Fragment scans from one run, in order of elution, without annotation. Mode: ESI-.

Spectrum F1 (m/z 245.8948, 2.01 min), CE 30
Ion m/z	Relative intensity [%]
61.987	100
199.901	42
245.895	39

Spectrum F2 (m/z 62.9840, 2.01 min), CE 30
Ion m/z	Relative intensity [%]
62.984	100
62.991	31

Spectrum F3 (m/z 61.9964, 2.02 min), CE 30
Ion m/z	Relative intensity [%]
61.987	100

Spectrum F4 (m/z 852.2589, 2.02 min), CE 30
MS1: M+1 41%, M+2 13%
Ion m/z	Relative intensity [%]
61.987	100

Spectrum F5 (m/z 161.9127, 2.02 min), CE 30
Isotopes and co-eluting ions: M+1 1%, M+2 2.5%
Ion m/z	Relative intensity [%]
61.987	18
115.920	100
161.913	31

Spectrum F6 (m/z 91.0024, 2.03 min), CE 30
Ion m/z	Relative intensity [%]
50.899	76
55.050	100
55.086	77
63.911	99
71.079	79
80.020	100
81.024	82
88.104	74

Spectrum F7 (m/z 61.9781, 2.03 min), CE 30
Ion m/z	Relative intensity [%]
61.987	100

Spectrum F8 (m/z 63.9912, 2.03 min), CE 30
Ion m/z	Relative intensity [%]
63.991	100

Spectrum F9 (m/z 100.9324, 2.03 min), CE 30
Ion m/z	Relative intensity [%]
53.026	1
100.932	100

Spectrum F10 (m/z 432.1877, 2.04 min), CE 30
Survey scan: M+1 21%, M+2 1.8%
Ion m/z	Relative intensity [%]
61.987	100

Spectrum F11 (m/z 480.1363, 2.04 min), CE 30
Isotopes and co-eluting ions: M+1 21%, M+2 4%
Ion m/z	Relative intensity [%]
61.987	100

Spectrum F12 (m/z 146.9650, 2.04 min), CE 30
Ion m/z	Relative intensity [%]
61.987	100

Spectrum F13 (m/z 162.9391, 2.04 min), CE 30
Ion m/z	Relative intensity [%]
61.987	100
116.920	38

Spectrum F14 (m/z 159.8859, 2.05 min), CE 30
Ion m/z	Relative intensity [%]
61.987	100
113.925	22
159.886	57

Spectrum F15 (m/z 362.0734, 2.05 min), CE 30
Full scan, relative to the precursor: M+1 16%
Ion m/z	Relative intensity [%]
61.987	100
137.023	10

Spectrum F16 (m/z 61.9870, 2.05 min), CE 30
Ion m/z	Relative intensity [%]
61.987	100

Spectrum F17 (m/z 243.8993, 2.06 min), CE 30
Ion m/z	Relative intensity [%]
61.987	100
151.913	3
197.906	42
243.899	40

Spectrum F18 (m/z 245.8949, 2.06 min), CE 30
Ion m/z	Relative intensity [%]
61.987	100
199.901	39
245.895	38

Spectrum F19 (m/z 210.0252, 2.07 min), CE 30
Ion m/z	Relative intensity [%]
61.987	100

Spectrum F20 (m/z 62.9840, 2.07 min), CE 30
Ion m/z	Relative intensity [%]
62.984	100
62.991	31

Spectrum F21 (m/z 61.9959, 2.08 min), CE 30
Ion m/z	Relative intensity [%]
61.987	100

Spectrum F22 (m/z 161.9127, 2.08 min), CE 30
Ion m/z	Relative intensity [%]
61.987	21
115.920	100
161.913	28

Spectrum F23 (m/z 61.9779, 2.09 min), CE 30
Ion m/z	Relative intensity [%]
61.987	100

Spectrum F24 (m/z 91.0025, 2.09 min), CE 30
Ion m/z	Relative intensity [%]
54.854	100
58.435	77
60.102	82
66.620	85

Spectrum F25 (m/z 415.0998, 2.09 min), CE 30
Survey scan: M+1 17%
Ion m/z	Relative intensity [%]
61.987	100

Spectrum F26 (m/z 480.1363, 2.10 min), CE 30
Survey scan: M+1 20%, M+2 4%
Ion m/z	Relative intensity [%]
61.987	100

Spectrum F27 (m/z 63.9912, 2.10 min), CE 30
Ion m/z	Relative intensity [%]
63.991	100

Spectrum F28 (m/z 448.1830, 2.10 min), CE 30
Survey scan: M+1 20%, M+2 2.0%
Ion m/z	Relative intensity [%]
61.987	100

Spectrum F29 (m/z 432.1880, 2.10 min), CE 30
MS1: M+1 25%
Ion m/z	Relative intensity [%]
61.987	100

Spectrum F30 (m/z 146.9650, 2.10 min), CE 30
Ion m/z	Relative intensity [%]
61.987	100

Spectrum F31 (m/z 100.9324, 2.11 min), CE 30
Ion m/z	Relative intensity [%]
74.686	2
81.534	2
100.932	100

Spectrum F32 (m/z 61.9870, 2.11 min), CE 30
Ion m/z	Relative intensity [%]
61.987	100

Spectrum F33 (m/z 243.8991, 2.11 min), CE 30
Ion m/z	Relative intensity [%]
61.987	100
197.906	46
243.899	43

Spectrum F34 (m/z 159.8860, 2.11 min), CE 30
Ion m/z	Relative intensity [%]
61.987	100
113.925	22
159.886	52

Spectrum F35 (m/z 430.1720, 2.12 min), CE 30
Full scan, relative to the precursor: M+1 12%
Ion m/z	Relative intensity [%]
61.987	100

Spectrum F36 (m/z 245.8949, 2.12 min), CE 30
Ion m/z	Relative intensity [%]
61.987	100
199.901	42
245.895	40

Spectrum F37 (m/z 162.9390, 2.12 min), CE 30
Ion m/z	Relative intensity [%]
61.987	100
116.920	41

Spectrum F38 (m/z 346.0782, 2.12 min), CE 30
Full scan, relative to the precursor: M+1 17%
Ion m/z	Relative intensity [%]
61.987	100

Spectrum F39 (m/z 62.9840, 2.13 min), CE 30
Ion m/z	Relative intensity [%]
62.984	100
62.991	31

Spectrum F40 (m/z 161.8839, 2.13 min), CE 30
Ion m/z	Relative intensity [%]
61.987	16
115.920	100
161.884	8

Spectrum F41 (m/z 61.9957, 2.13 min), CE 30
Ion m/z	Relative intensity [%]
61.987	100

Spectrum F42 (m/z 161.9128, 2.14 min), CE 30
Ion m/z	Relative intensity [%]
61.987	19
115.920	100
161.913	27

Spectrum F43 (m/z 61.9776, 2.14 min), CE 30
Ion m/z	Relative intensity [%]
61.987	100

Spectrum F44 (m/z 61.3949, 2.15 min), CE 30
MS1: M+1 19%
Ion m/z	Relative intensity [%]
61.393	100
61.398	54
61.420	22
61.578	33
61.854	73

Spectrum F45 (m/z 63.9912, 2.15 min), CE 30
Ion m/z	Relative intensity [%]
63.991	100

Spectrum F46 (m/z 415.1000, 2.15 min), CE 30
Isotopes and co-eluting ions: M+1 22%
Ion m/z	Relative intensity [%]
61.987	100

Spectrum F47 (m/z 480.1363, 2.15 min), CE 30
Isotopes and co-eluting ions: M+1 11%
Ion m/z	Relative intensity [%]
61.987	100

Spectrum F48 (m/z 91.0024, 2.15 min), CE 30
Ion m/z	Relative intensity [%]
57.237	100
57.621	97
66.075	86

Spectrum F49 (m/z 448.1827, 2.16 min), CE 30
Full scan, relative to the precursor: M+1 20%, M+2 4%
Ion m/z	Relative intensity [%]
61.987	100

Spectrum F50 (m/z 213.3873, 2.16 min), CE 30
Ion m/z	Relative intensity [%]
61.987	52
64.969	50
92.049	30
103.919	100
120.897	29
130.004	23
149.116	41
149.913	31
150.921	44
184.902	28

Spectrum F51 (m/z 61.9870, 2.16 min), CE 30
Ion m/z	Relative intensity [%]
61.987	100

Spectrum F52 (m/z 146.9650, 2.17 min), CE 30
Ion m/z	Relative intensity [%]
59.013	4
61.987	100
87.008	6

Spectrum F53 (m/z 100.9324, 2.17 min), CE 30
Ion m/z	Relative intensity [%]
87.028	2
100.932	100

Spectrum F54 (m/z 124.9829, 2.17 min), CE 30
Ion m/z	Relative intensity [%]
53.990	78
61.987	100
82.806	67

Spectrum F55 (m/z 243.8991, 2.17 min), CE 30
Ion m/z	Relative intensity [%]
61.987	100
197.906	44
215.920	3
243.899	46

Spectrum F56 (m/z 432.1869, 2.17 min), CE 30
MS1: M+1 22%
Ion m/z	Relative intensity [%]
61.987	100

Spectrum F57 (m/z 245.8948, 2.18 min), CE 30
Ion m/z	Relative intensity [%]
61.987	100
199.901	42
245.895	48

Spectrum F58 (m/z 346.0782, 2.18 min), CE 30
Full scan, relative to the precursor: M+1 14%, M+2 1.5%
Ion m/z	Relative intensity [%]
61.987	100

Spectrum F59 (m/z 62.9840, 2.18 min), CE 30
Ion m/z	Relative intensity [%]
62.984	100
62.991	30

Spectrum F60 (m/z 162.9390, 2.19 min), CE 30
Ion m/z	Relative intensity [%]
61.987	100
116.920	43

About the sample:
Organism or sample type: Arabidopsis thaliana
MS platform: Thermo Q Exactive HF hybrid Orbitrap
Method: HILIC amide, negative mode
Material: plant tissue
Title: Arabidopsis Nit1 knockout metabolomics
Accession: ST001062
